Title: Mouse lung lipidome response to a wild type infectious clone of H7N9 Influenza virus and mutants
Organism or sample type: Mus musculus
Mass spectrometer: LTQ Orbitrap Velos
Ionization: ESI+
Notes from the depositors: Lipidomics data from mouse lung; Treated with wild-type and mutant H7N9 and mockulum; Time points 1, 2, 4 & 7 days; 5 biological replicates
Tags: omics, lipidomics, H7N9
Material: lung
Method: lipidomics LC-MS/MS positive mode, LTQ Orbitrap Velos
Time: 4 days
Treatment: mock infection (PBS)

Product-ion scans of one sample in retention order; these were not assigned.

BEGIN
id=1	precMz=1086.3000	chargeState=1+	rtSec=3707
mz  norm. int. [%]
266.9912  15.0
342.2156  18.0
355.1824  42.8
356.2758  30.1
357.0919  24.4
371.0818  20.9
373.1808  18.7
429.0705  27.0
445.2687  24.8
446.2395  18.2
447.2008  36.9
770.8411  14.3
801.8306  14.7
810.7887  15.7
829.6633  28.4
897.8180  17.5
1024.0820  14.0
1025.9816  24.5
1042.9851  18.9
1062.9397  16.4
1067.8279  100.0
1068.7670  64.5
END

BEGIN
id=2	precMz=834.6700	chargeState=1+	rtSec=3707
mz  norm. int. [%]
446.3392  5.5
649.5939  6.5
652.6637  5.2
747.5787  4.9
774.6317  11.7
775.6812  13.1
776.6591  100.0
END

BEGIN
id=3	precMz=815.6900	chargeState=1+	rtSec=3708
mz  norm. int. [%]
184.0543  100.0
185.0065  16.5
186.0134  4.9
796.7656  8.7
797.7926  18.4
END

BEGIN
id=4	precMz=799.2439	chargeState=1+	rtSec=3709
mz  norm. int. [%]
184.0154  100.0
184.8602  7.1
571.6156  5.2
617.7699  5.1
618.7968  8.3
657.6312  19.2
658.7412  8.5
739.5750  23.1
740.6161  11.6
755.6479  6.7
756.5685  4.1
781.0787  9.9
781.8126  25.2
END

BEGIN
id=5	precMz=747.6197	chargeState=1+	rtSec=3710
mz  norm. int. [%]
183.9724  100.0
184.8665  6.0
364.1965  34.6
385.1983  14.6
605.5425  4.2
607.5858  28.1
624.7075  5.6
703.6804  6.1
730.6138  9.8
END

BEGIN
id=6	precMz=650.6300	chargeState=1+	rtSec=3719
mz  norm. int. [%]
594.4246  10.8
605.6691  7.4
614.7220  4.0
632.6654  100.0
633.5742  10.6
END

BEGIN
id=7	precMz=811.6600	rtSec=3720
mz  norm. int. [%]
184.0099  15.5
627.6224  5.2
670.6659  11.8
750.8110  8.4
751.6672  100.0
752.5923  53.8
END

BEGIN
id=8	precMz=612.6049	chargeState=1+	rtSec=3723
mz  norm. int. [%]
264.2224  100.0
264.8517  5.3
366.3600  4.9
END

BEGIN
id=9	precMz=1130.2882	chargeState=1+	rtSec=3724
mz  norm. int. [%]
250.9076  14.7
266.9544  31.1
281.0179  25.4
324.9954  25.7
325.8889  14.9
341.0124  50.1
342.0312  26.1
355.0217  95.8
356.0649  67.8
371.0323  100.0
372.0940  50.2
429.0424  56.1
430.0265  35.3
445.0465  82.9
446.1543  50.5
503.1473  19.9
504.1271  15.5
519.1224  16.3
520.2558  16.1
1068.0242  11.0
1113.0686  23.5
1113.9738  28.7
END

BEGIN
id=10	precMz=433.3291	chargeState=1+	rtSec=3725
mz  norm. int. [%]
85.0872  28.8
99.0877  10.9
127.0430  52.8
141.0166  62.5
148.9311  18.1
208.9206  4.2
210.9492  4.8
275.0575  91.7
289.0621  100.0
293.1231  29.0
307.1652  26.9
318.9521  4.2
320.8725  44.4
322.8888  35.8
345.0858  5.6
415.1641  21.1
416.3575  4.5
424.8103  8.1
END

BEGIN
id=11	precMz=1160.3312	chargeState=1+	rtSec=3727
mz  norm. int. [%]
267.0239  7.8
281.0862  22.5
341.0544  24.5
355.0467  77.4
355.9145  5.1
371.1013  17.6
429.1599  96.2
445.1086  10.1
503.1122  48.4
577.1379  6.9
835.6515  6.8
873.3438  6.2
903.5699  4.7
927.8987  5.6
997.8273  7.0
998.7162  6.2
1099.9449  6.2
1110.7587  56.1
1111.3977  100.0
1125.4315  54.0
1142.0115  18.0
1142.9635  8.3
END

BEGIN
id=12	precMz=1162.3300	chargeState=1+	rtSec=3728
mz  norm. int. [%]
281.0833  9.9
341.1432  6.8
355.1469  31.6
356.1336  12.5
357.1760  6.9
371.2144  6.8
429.0837  37.2
430.1806  19.0
431.1261  11.9
445.1049  7.2
503.2362  12.1
504.1837  4.5
505.2432  6.6
578.2959  4.0
1097.0199  4.2
1113.1217  100.0
1113.8593  7.8
1127.3428  40.8
END

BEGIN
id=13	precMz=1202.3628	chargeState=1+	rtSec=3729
mz  norm. int. [%]
341.9673  19.9
688.4148  19.3
709.7642  25.3
716.2395  21.8
743.7212  18.0
839.5276  19.2
850.9109  18.0
886.7313  36.6
946.5847  19.0
1034.7985  23.3
1050.1064  26.9
1062.0399  18.1
1100.8671  22.2
1129.1093  18.4
1130.0946  18.7
1144.0577  37.5
1145.0291  32.4
1171.3616  26.0
1172.1316  18.3
1173.3978  17.8
1185.0981  100.0
1186.0656  42.9
END

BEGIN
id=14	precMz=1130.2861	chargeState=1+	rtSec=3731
mz  norm. int. [%]
250.8901  11.8
267.0220  24.3
281.1255  27.7
325.0591  17.3
341.0707  72.1
355.0838  100.0
371.0826  77.1
429.1021  68.6
430.1324  5.6
445.1013  76.3
503.1273  23.5
519.2230  27.1
593.2488  6.2
835.8541  8.7
836.9203  5.8
1068.0284  8.2
1070.1451  11.5
1071.0231  6.7
1085.3126  10.3
1086.5232  5.8
1112.1238  35.5
1113.0494  16.6
END

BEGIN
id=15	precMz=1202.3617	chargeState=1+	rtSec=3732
mz  norm. int. [%]
333.2876  26.9
341.0089  16.4
355.1730  9.7
362.3961  19.1
561.3611  82.1
808.6606  74.3
880.6240  41.4
1000.0615  28.3
1039.2858  14.6
1057.7382  24.1
1058.4042  20.3
1065.8983  20.2
1091.6460  37.7
1112.2594  33.8
1114.1606  58.2
1124.6448  40.2
1143.1575  33.1
1166.0670  14.4
1171.7426  22.9
1184.3678  27.0
1185.1665  100.0
END

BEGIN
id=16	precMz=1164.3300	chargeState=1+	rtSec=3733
mz  norm. int. [%]
267.0429  4.9
343.0493  6.6
355.1558  18.1
356.1390  11.8
357.1591  13.0
358.1556  7.9
359.2302  4.1
429.1635  18.3
430.1013  17.4
431.1703  16.8
432.1541  6.2
433.2131  4.1
446.2399  5.7
503.1917  5.4
504.2278  7.4
505.1953  7.4
1099.2024  7.6
1113.5693  4.6
1115.2065  100.0
1129.3798  46.9
END

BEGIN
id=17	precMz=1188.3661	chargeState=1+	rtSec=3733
mz  norm. int. [%]
250.8492  9.1
267.0494  15.4
281.1184  35.3
325.0416  24.9
340.9756  37.3
342.1216  7.3
355.1544  91.8
356.0479  32.3
415.3138  12.4
429.0690  100.0
430.1244  62.1
444.8565  10.0
445.9401  10.7
503.1171  16.5
504.1606  24.2
520.2924  8.6
651.1846  8.2
795.6509  6.7
874.4164  7.7
1059.8340  9.2
1112.2560  82.5
1126.3260  62.0
END

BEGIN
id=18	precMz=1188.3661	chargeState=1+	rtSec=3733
mz  norm. int. [%]
267.1275  7.4
280.9848  20.6
325.0181  8.8
340.9415  22.7
355.0251  66.5
371.0565  11.8
415.0864  4.0
429.1016  100.0
445.0688  15.2
503.1150  35.5
577.1755  10.8
873.0979  4.2
1111.1743  41.7
1125.4277  17.5
1128.2396  6.0
END

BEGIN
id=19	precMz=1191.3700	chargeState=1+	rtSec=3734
mz  norm. int. [%]
267.0566  13.0
281.0580  37.4
282.0688  16.9
283.1278  15.8
341.0513  29.8
341.9229  15.5
343.0872  26.7
355.1677  94.8
356.0262  88.5
357.0445  43.9
358.0490  31.8
371.1661  18.1
372.1743  16.4
429.1610  82.4
430.1072  53.3
431.0826  67.5
432.1082  32.2
503.1697  12.8
504.1255  38.7
1113.6659  19.7
1114.3732  100.0
1128.4414  73.1
END

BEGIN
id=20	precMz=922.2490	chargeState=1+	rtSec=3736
mz  norm. int. [%]
207.0676  7.5
237.0363  100.0
281.0204  5.9
311.1403  13.6
341.0876  5.1
355.0734  10.5
371.0538  14.1
385.1682  7.5
429.0816  9.3
445.1421  9.1
459.1718  6.0
503.1523  5.5
519.1326  4.3
533.1498  6.4
607.1800  5.4
END

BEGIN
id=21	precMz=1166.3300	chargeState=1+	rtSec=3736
mz  norm. int. [%]
98.9271  88.8
121.0563  84.5
123.8935  83.6
149.0331  94.3
178.9293  88.3
190.9388  95.7
360.1757  89.3
696.3739  79.6
777.4583  83.9
1131.8011  99.0
1160.0068  100.0
END

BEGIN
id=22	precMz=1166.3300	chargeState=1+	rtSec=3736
mz  norm. int. [%]
357.1458  15.5
431.1423  26.8
1116.7823  22.5
1117.4156  100.0
1131.4929  32.8
END

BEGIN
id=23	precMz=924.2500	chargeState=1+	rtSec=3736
mz  norm. int. [%]
207.0999  9.9
237.0331  100.0
238.0388  23.7
239.0768  25.2
311.1066  11.8
313.1663  4.6
341.0805  5.6
355.0916  10.4
373.0981  4.6
429.1131  7.6
430.4064  4.1
431.2382  5.8
447.2199  6.1
460.2101  5.0
521.2249  5.0
578.6437  6.1
607.2450  5.0
839.9470  5.0
865.8342  4.1
905.9105  4.1
906.8708  5.9
END

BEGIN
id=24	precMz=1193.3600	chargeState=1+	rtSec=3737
mz  norm. int. [%]
267.0632  25.0
325.0392  34.6
341.0333  35.5
342.1966  31.5
355.1731  30.7
356.0849  75.9
357.0603  100.0
357.9910  55.8
371.2595  22.0
373.2627  18.2
429.2393  39.0
430.1027  51.2
431.1306  51.6
432.0910  44.3
434.0511  20.4
505.2293  28.9
506.2430  45.1
1098.9647  31.2
1115.9299  63.6
1116.5658  41.6
1130.3457  80.8
1133.7863  24.5
END

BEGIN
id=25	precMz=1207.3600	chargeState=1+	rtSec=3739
mz  norm. int. [%]
299.0844  28.8
414.2480  16.8
521.2738  15.9
583.4095  27.4
756.4443  26.9
829.7628  29.1
836.1431  22.7
955.4696  24.3
1059.1412  17.3
1106.0935  11.3
1110.0133  53.0
1116.5883  56.3
1120.2164  23.5
1147.6768  20.0
1148.8599  100.0
1163.9056  32.9
1170.9440  87.8
1175.8444  86.6
1190.3733  36.6
END

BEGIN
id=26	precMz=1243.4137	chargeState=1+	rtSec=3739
mz  norm. int. [%]
618.3773  50.3
633.7057  40.4
665.2289  40.7
824.7267  71.7
834.8936  64.4
835.9559  73.1
837.1278  70.1
897.9083  45.6
935.6906  55.2
991.9368  50.0
1009.7500  48.6
1023.8223  65.2
1045.6532  62.0
1084.8243  38.4
1113.8679  58.2
1156.0958  39.1
1186.3656  64.8
1195.4259  44.2
1211.5786  49.0
1225.3074  100.0
1226.0870  70.6
1227.2518  41.0
END

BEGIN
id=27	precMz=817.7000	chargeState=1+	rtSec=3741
mz  norm. int. [%]
184.0020  100.0
185.0371  23.4
186.0080  8.2
798.8202  8.7
799.7887  13.5
END

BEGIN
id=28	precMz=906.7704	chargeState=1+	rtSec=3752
mz  norm. int. [%]
429.0880  5.1
467.4702  8.8
491.3908  15.1
493.4088  8.6
577.5659  29.9
589.5181  39.1
615.5618  48.6
633.5015  6.0
747.6952  30.5
788.7539  27.6
843.8163  11.3
846.6521  4.2
853.7791  12.3
871.0101  13.4
871.8046  100.0
888.8236  43.8
889.7976  5.5
END

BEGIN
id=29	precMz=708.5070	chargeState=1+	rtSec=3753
mz  norm. int. [%]
184.0723  13.5
439.2011  18.3
495.2635  100.0
551.3256  46.3
607.3879  11.0
END

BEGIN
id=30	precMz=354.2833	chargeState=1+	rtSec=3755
mz  norm. int. [%]
103.0505  100.0
175.0730  72.9
336.3636  7.8
337.2277  30.2
END

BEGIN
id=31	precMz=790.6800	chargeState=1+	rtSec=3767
mz  norm. int. [%]
183.9805  100.0
184.9955  13.7
605.5942  24.6
649.5667  5.5
747.5359  4.6
772.7465  8.2
790.6781  4.9
END

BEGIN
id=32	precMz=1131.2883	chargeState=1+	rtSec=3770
mz  norm. int. [%]
267.0151  57.5
341.1211  72.6
342.0582  46.7
343.1014  35.2
355.1071  100.0
356.0674  68.8
357.1085  70.7
358.1337  26.0
371.1391  87.2
372.1389  77.2
373.1165  54.7
374.1625  54.6
429.1034  37.6
430.1856  50.3
431.2001  61.1
432.1523  27.7
445.2170  93.6
446.1196  80.0
447.2916  62.2
448.2112  25.0
504.1510  22.7
520.2872  27.9
END

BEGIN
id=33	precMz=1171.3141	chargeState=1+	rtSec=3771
mz  norm. int. [%]
397.2993  10.2
459.4634  15.9
542.4325  11.9
755.4108  15.9
772.9724  12.7
796.7363  11.3
809.8062  21.3
835.6215  14.6
971.1321  11.8
1084.9961  11.4
1086.8783  17.0
1112.0778  29.8
1113.2122  18.7
1113.9943  20.4
1126.7427  100.0
1128.0396  19.3
1128.9901  10.1
1130.6064  15.4
1137.1953  14.0
1141.8232  11.1
1154.0048  52.2
1155.0602  50.5
END

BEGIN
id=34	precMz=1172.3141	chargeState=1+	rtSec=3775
mz  norm. int. [%]
267.1880  30.9
547.0920  58.3
577.3822  36.6
672.0092  32.0
727.7639  62.1
749.7070  43.4
820.7510  38.1
835.8014  28.7
837.8176  33.1
908.1547  31.5
911.8209  32.5
1033.0815  41.0
1072.2993  33.5
1093.1233  34.5
1098.6328  31.5
1101.7877  36.7
1109.7672  29.1
1114.0392  50.2
1115.0261  55.3
1155.2090  34.8
1156.0935  72.2
1157.0726  100.0
END

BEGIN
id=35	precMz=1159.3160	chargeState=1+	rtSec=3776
mz  norm. int. [%]
281.1012  35.4
341.1943  23.6
342.0995  19.1
355.0887  92.4
356.1987  29.4
371.1869  100.0
372.2120  17.8
429.0717  34.7
430.2847  23.5
445.2083  52.1
446.1171  33.3
519.2220  25.2
809.6736  25.4
824.4883  23.9
835.6833  39.6
838.9236  17.9
906.5233  19.5
996.9713  53.0
1099.0540  40.3
1124.3440  31.5
1141.1771  91.4
1142.0206  52.9
END

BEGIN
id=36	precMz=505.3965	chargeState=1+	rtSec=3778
mz  norm. int. [%]
220.9938  6.0
239.1833  5.9
281.0458  41.3
282.0158  23.6
283.0591  63.5
341.0325  6.8
343.0178  10.8
375.4324  6.0
415.2146  7.6
417.0739  37.4
443.4045  5.8
445.3680  8.1
447.2953  9.2
459.5641  25.4
460.3441  25.7
461.4261  5.6
463.4950  7.4
469.4680  11.4
486.5338  9.4
487.4671  100.0
488.5549  21.2
496.6842  6.4
END

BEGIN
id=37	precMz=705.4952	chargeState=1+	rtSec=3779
mz  norm. int. [%]
184.0723  4.4
327.0766  24.3
453.2169  66.9
579.3569  100.0
705.4968  79.0
END

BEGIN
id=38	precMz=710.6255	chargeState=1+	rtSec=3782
mz  norm. int. [%]
410.3738  6.7
411.3367  8.2
437.4892  8.4
438.3849  17.5
439.4294  17.5
548.6782  8.3
549.6153  12.2
577.5975  10.2
647.5487  5.6
664.7815  11.2
665.5026  100.0
692.6652  7.6
693.5844  10.8
END

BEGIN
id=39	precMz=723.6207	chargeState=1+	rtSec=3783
mz  norm. int. [%]
146.9806  47.1
156.1696  17.2
184.0725  100.0
185.0749  25.6
247.9866  18.5
295.2603  17.6
383.2969  27.2
471.5342  16.3
475.4175  23.3
599.5559  31.2
END

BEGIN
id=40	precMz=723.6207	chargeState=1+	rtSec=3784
mz  norm. int. [%]
184.0783  10.7
364.3110  9.1
383.3091  19.3
439.3470  26.2
440.4147  6.5
441.5024  8.9
471.0596  13.8
599.6769  100.0
603.5422  10.4
618.6821  13.0
625.6073  47.2
649.6145  11.6
660.8379  11.1
664.6215  18.1
677.6007  6.2
678.6434  9.8
679.4608  8.9
687.6295  8.4
688.6302  8.9
691.6581  17.6
705.6577  43.5
706.6082  36.3
END

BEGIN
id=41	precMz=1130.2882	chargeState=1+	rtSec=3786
mz  norm. int. [%]
266.9575  29.7
268.0062  13.4
281.0219  39.6
282.0789  13.5
324.9881  12.0
341.0457  58.3
342.0426  15.6
343.0536  17.7
355.1047  85.9
356.0459  60.7
357.0770  74.0
371.0668  100.0
372.1519  47.3
373.0590  45.8
429.2172  49.8
430.0854  19.8
431.1028  23.0
445.1095  75.3
446.1667  35.8
447.1269  47.6
505.0781  11.8
520.4833  16.2
END

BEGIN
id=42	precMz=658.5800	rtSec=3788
mz  norm. int. [%]
95.0852  4.9
239.2355  6.5
240.2390  7.4
383.3140  40.2
384.3173  100.0
385.3202  78.3
552.5042  16.1
553.5071  61.2
END

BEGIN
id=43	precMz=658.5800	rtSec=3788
mz  norm. int. [%]
383.3592  33.8
384.3268  76.1
385.3332  66.7
551.5646  6.1
552.6057  22.9
553.5592  100.0
END

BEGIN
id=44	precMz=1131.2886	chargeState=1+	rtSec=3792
mz  norm. int. [%]
251.0572  4.4
251.9906  6.8
267.0608  25.0
268.0476  11.2
281.0672  23.5
282.1111  11.3
325.1031  6.0
326.0607  11.4
341.1895  37.9
342.1102  21.2
355.0750  72.5
356.1359  43.2
371.1112  100.0
372.0936  36.4
429.1469  54.0
430.1701  28.9
445.2128  59.8
446.2509  45.9
503.2319  14.3
504.1585  15.0
519.1039  15.1
520.2485  13.2
END

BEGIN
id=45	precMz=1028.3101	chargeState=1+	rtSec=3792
mz  norm. int. [%]
223.0624  6.1
237.0777  100.0
238.0779  18.8
239.0743  12.6
311.0974  6.0
END

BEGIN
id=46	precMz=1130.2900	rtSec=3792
mz  norm. int. [%]
248.9216  4.4
250.9823  13.0
266.9549  35.7
281.0086  28.6
324.9596  18.8
326.9850  4.1
341.0219  53.2
342.0808  4.1
355.0456  100.0
371.0683  95.1
415.1201  5.4
429.0669  59.2
445.1253  87.1
503.1883  17.9
519.1383  18.8
1070.0715  5.1
1111.8995  6.8
1112.9432  5.7
END

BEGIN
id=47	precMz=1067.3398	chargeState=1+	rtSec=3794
mz  norm. int. [%]
430.3050  17.6
757.5662  42.4
758.4683  27.6
759.5068  16.8
782.8895  11.8
785.8934  13.7
811.4656  12.5
836.7274  16.6
837.5244  12.8
849.5670  12.6
867.2747  13.6
980.2856  13.9
982.5723  20.7
994.0175  11.4
1005.2749  14.4
1007.1079  26.3
1008.0266  28.8
1008.9458  13.0
1011.6161  100.0
1024.0674  12.0
1049.0811  56.5
1049.9666  67.5
END

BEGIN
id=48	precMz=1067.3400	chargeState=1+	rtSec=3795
mz  norm. int. [%]
545.3432  23.5
691.6555  20.9
699.4567  19.2
711.6029  33.2
760.4950  13.9
762.4919  17.3
802.6786  22.8
841.0648  14.1
843.8820  19.2
895.8102  29.0
896.8423  25.1
897.9601  26.1
906.6444  15.5
923.7643  13.5
981.8917  13.7
992.8691  18.7
997.8361  13.5
1008.2322  17.7
1010.1873  15.7
1025.9447  16.7
1050.8868  30.1
1051.8191  100.0
END

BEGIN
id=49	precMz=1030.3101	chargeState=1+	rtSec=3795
mz  norm. int. [%]
237.0780  100.0
238.0787  32.7
239.0742  36.8
240.0740  6.1
937.0963  4.3
END

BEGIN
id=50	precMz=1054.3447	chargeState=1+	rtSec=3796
mz  norm. int. [%]
281.1166  25.4
337.3010  10.7
355.1289  15.6
417.4243  15.5
429.0730  16.0
471.5027  11.2
503.3005  10.0
797.8669  11.3
850.7826  11.9
867.7350  11.3
869.8756  13.7
921.7499  10.0
940.3478  10.5
965.9368  17.9
977.3264  99.5
994.1185  29.2
996.1025  17.1
1005.4390  10.3
1008.0002  10.5
1018.6573  17.5
1036.0743  100.0
1036.9474  35.7
END

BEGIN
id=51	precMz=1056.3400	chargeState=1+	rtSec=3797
mz  norm. int. [%]
281.1369  15.1
429.2675  9.3
445.3574  17.3
651.8139  9.1
809.5848  10.2
827.9381  9.4
837.3120  12.6
839.8866  14.5
852.4388  8.6
968.1536  23.7
979.3829  100.0
993.7305  10.8
995.1027  9.9
996.0238  14.3
998.8927  10.0
1002.9363  8.4
1007.2161  10.2
1010.9987  8.4
1026.3878  8.9
1038.0792  38.1
1039.0620  51.0
1039.8995  10.3
END

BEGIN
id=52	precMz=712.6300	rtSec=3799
mz  norm. int. [%]
411.4658  21.9
412.4059  17.1
413.4342  17.5
425.3881  100.0
426.5017  86.7
431.4627  27.1
439.4173  32.4
440.4799  13.8
459.4747  16.2
566.6396  12.4
577.6508  13.9
578.5293  25.4
579.6464  32.1
597.5769  39.7
606.8348  12.2
607.6920  23.1
614.4478  13.6
650.7670  10.6
667.6055  14.2
676.7014  13.7
694.5797  61.5
695.6152  45.3
END

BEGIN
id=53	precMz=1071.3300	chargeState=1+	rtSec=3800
mz  norm. int. [%]
267.0980  37.5
341.0479  39.6
342.1778  31.0
355.1198  100.0
356.1408  58.9
371.1430  69.1
372.1281  50.2
429.1284  51.9
430.1637  24.4
443.3812  26.7
445.1562  60.6
446.0970  53.8
489.2902  20.3
834.9377  17.7
885.7756  20.5
889.8024  21.2
984.0974  21.7
1011.0747  31.0
1035.8920  22.0
1041.6575  17.6
1053.2623  57.5
1054.1265  20.8
END

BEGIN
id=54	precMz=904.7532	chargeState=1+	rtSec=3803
mz  norm. int. [%]
547.5549  4.5
575.5697  6.4
577.5304  43.8
579.4344  4.4
603.5378  20.9
605.5121  86.1
613.5887  7.1
631.5238  100.0
633.6724  7.2
763.7173  17.0
817.2788  4.8
841.7426  17.2
844.5813  10.0
845.3948  4.3
846.8026  5.3
851.8096  7.1
853.7041  4.5
859.7991  11.9
868.9735  4.1
869.8829  64.3
886.8717  39.8
887.8091  77.2
END

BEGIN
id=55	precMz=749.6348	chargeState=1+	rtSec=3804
mz  norm. int. [%]
184.0181  100.0
185.0030  17.7
364.2478  11.8
365.3048  8.8
608.7170  7.0
625.5624  6.9
626.6823  4.6
651.5747  5.6
731.5289  10.0
END

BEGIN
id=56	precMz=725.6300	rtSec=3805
mz  norm. int. [%]
293.1997  12.1
361.2242  20.2
362.3248  31.5
364.3155  94.4
365.2113  74.1
369.2860  13.6
370.3337  15.9
469.3293  7.8
577.5739  8.5
592.5918  10.2
601.5519  46.7
605.5155  14.7
624.4686  30.3
627.6010  100.0
662.2842  8.4
665.8156  9.9
666.5305  97.5
667.4745  7.5
680.3269  97.2
682.4359  37.9
707.5719  62.0
708.6016  24.5
END

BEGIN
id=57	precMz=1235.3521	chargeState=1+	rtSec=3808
mz  norm. int. [%]
368.1701  40.8
445.2180  40.4
461.4745  46.6
661.6316  71.7
794.5139  65.3
827.6478  48.8
881.8717  47.4
937.8088  40.2
964.8204  51.5
990.7347  50.7
1032.0120  47.4
1047.9836  40.2
1123.9741  51.3
1176.3397  100.0
1176.9406  46.3
1186.0817  51.5
1187.5154  79.7
1189.3140  49.8
1195.1665  80.1
1200.9221  48.6
1205.2784  49.3
1218.3204  88.7
END

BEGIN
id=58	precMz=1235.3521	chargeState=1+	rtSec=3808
mz  norm. int. [%]
355.9622  19.5
428.7064  23.8
430.0944  23.9
507.0757  22.8
613.8173  19.7
624.2019  30.8
756.6071  45.0
866.9565  19.5
885.2999  23.4
886.1320  22.0
892.8911  24.1
899.4319  33.4
922.0138  22.0
989.3496  24.4
1050.2261  35.9
1150.9197  31.6
1154.1533  23.5
1179.0852  22.5
1186.5604  72.0
1191.6641  26.8
1200.3840  33.1
1217.2329  100.0
END

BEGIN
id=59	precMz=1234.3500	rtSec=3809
mz  norm. int. [%]
281.0070  28.6
327.1529  13.8
415.1927  19.6
429.1189  19.0
503.1241  22.6
573.7567  16.3
631.1218  26.2
653.1085  16.9
826.8790  35.6
855.4526  20.3
953.5220  16.6
981.1094  22.0
1002.2496  13.9
1156.1521  21.4
1174.1941  37.2
1176.4076  17.5
1179.0450  17.9
1185.3584  100.0
1199.4506  17.6
1201.6975  15.3
1216.2496  36.6
1217.5619  16.2
END

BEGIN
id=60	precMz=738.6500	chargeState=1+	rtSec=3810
mz  norm. int. [%]
183.9873  29.3
186.0623  20.6
378.3195  51.7
437.4837  28.5
453.3657  36.9
592.6510  44.7
597.5247  45.1
605.6313  34.5
614.7419  75.3
618.7499  54.9
623.6617  39.2
640.6935  27.3
647.5735  46.0
650.6835  37.0
675.6956  24.5
678.6604  21.4
679.6284  27.6
693.6464  22.4
695.5803  53.3
703.7296  39.8
720.5383  100.0
721.6318  41.3
END

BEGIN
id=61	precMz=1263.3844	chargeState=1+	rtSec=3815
mz  norm. int. [%]
281.0523  12.6
295.1080  24.8
326.0626  20.5
341.0299  83.7
355.1413  100.0
356.1358  65.4
371.1689  15.2
429.1537  55.4
430.1518  81.5
445.1520  14.4
503.2243  17.4
504.3356  36.7
633.0581  15.1
844.5631  18.3
864.7852  11.1
906.6610  14.9
914.8530  8.6
947.1166  15.4
978.5586  10.1
1100.9045  25.3
1179.5548  12.3
1186.4163  58.3
END

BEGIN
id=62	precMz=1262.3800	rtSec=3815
mz  norm. int. [%]
281.0015  30.3
325.0711  14.4
340.9366  39.9
343.0287  8.8
355.1155  75.6
371.1812  9.2
415.1548  7.8
429.1371  100.0
445.1273  18.6
503.1677  66.3
783.5720  9.4
970.0990  8.8
978.7024  7.5
982.0604  8.1
1007.6625  7.2
1010.8293  6.4
1076.2323  7.1
1184.4929  16.2
1185.4777  18.7
1199.2999  50.1
1204.4819  7.9
1244.0245  9.0
END

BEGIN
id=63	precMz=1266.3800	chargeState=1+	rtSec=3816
mz  norm. int. [%]
281.0372  19.1
328.8849  18.5
342.0654  21.3
343.0312  15.1
355.0582  70.1
356.0918  45.2
358.0786  15.7
361.1148  15.0
429.0206  24.9
430.1730  43.8
431.1088  100.0
433.1075  15.0
447.1861  14.5
500.5212  15.1
503.2497  22.7
615.6214  17.1
729.4282  17.4
863.6307  18.1
1189.4767  24.2
1203.4675  44.4
1206.1287  16.4
1248.5741  17.1
END
